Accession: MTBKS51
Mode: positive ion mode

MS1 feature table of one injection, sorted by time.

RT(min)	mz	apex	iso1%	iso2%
16.83	629.516	9.0e1	-	-
16.83	599.489	8.8e1	-	-
16.83	313.231	6.1e1	-	-
16.83	422.348	5.7e1	-	-
16.83	715.559	5.5e1	-	-
16.83	336.292	5.0e1	-	-
16.83	426.382	4.9e1	-	-
16.83	215.125	3.9e1	-	-
16.83	834.587	3.8e1	-	-
16.84	579.536	1.3e2	-	-
16.84	640.537	1.2e2	-	-
16.84	537.498	1.1e2	-	-
16.84	744.556	1.0e2	-	-
16.84	607.566	1.0e2	-	-
16.84	575.504	9.1e1	-	-
16.84	503.406	8.8e1	-	-
16.84	405.307	6.4e1	-	-
16.84	682.583	6.3e1	-	-
16.84	597.592	6.2e1	-	-
16.84	457.336	5.8e1	-	-
16.84	448.370	5.8e1	-	-
16.84	672.503	5.0e1	-	-
16.84	352.300	5.0e1	-	-
16.84	472.362	4.5e1	-	-
16.84	357.253	1.3e2	-	-
16.84	546.478	1.2e2	-	-
16.84	630.570	1.1e2	-	-
16.84	519.446	9.9e1	-	-
16.84	499.387	9.5e1	-	-
16.84	513.401	9.2e1	-	-
16.84	490.415	8.2e1	-	-
16.84	497.370	7.7e1	-	-
16.84	540.420	6.9e1	-	-
16.84	681.546	6.8e1	-	-
16.84	751.518	5.5e1	-	-
16.84	444.337	4.4e1	-	-
16.84	705.489	4.3e1	-	-
16.85	549.476	1.4e2	-	-
16.85	424.352	1.2e2	-	-
16.85	452.386	1.2e2	-	-
16.85	585.477	1.0e2	-	-
16.85	624.610	9.4e1	-	-
16.85	525.493	8.2e1	-	-
16.85	435.353	7.6e1	-	-
16.85	367.305	5.9e1	-	-
16.85	541.117	5.3e1	-	-
16.85	832.609	4.1e1	-	-
16.85	322.290	4.1e1	-	-
16.86	540.524	1.2e2	-	-
16.86	520.464	1.2e2	-	-
16.86	532.453	1.2e2	-	-
16.86	610.595	1.1e2	-	-
16.86	530.429	1.1e2	-	-
16.86	558.476	1.0e2	-	-
16.86	437.366	8.9e1	-	-
16.86	533.459	8.3e1	-	-
16.86	516.426	8.0e1	-	-
16.86	647.600	7.3e1	-	-
16.86	747.546	6.8e1	-	-
16.86	381.310	6.7e1	-	-
16.86	553.433	5.5e1	-	-
16.86	471.357	5.1e1	-	-
16.86	395.335	5.1e1	-	-
16.86	519.122	5.0e1	-	-
16.86	336.283	4.5e1	-	-
16.86	409.344	4.4e1	-	-
16.86	427.380	3.2e1	-	-
16.87	438.372	1.3e2	-	-
16.87	565.523	1.1e2	-	-
16.87	746.540	8.3e1	-	-
16.87	611.510	7.4e1	-	-
16.87	497.459	6.6e1	-	-
16.87	448.362	6.1e1	-	-
16.87	471.349	5.7e1	-	-
16.87	651.520	5.4e1	-	-
16.87	551.165	5.3e1	-	-
16.87	421.336	5.2e1	-	-
16.87	368.294	4.9e1	-	-
16.87	898.736	4.6e1	-	-
16.87	383.326	4.1e1	-	-
16.87	625.621	3.9e1	-	-
16.88	475.372	8.9e1	-	-
16.88	621.579	8.6e1	-	-
16.88	439.378	7.9e1	-	-
16.88	600.541	6.1e1	-	-
16.88	611.616	4.3e1	-	-
16.89	591.532	1.3e2	-	-
16.89	684.575	1.1e2	-	-
16.89	493.419	1.1e2	-	-
16.89	479.413	1.0e2	-	-
16.89	505.419	9.7e1	-	-
16.89	544.456	8.6e1	-	-
16.89	475.383	8.2e1	-	-
16.89	443.320	7.6e1	-	-
16.89	678.653	6.6e1	-	-
16.89	486.372	6.2e1	-	-
16.89	377.293	5.5e1	-	-
16.89	514.508	3.9e1	-	-
16.89	793.531	3.1e1	-	-
16.90	646.597	1.2e2	-	-
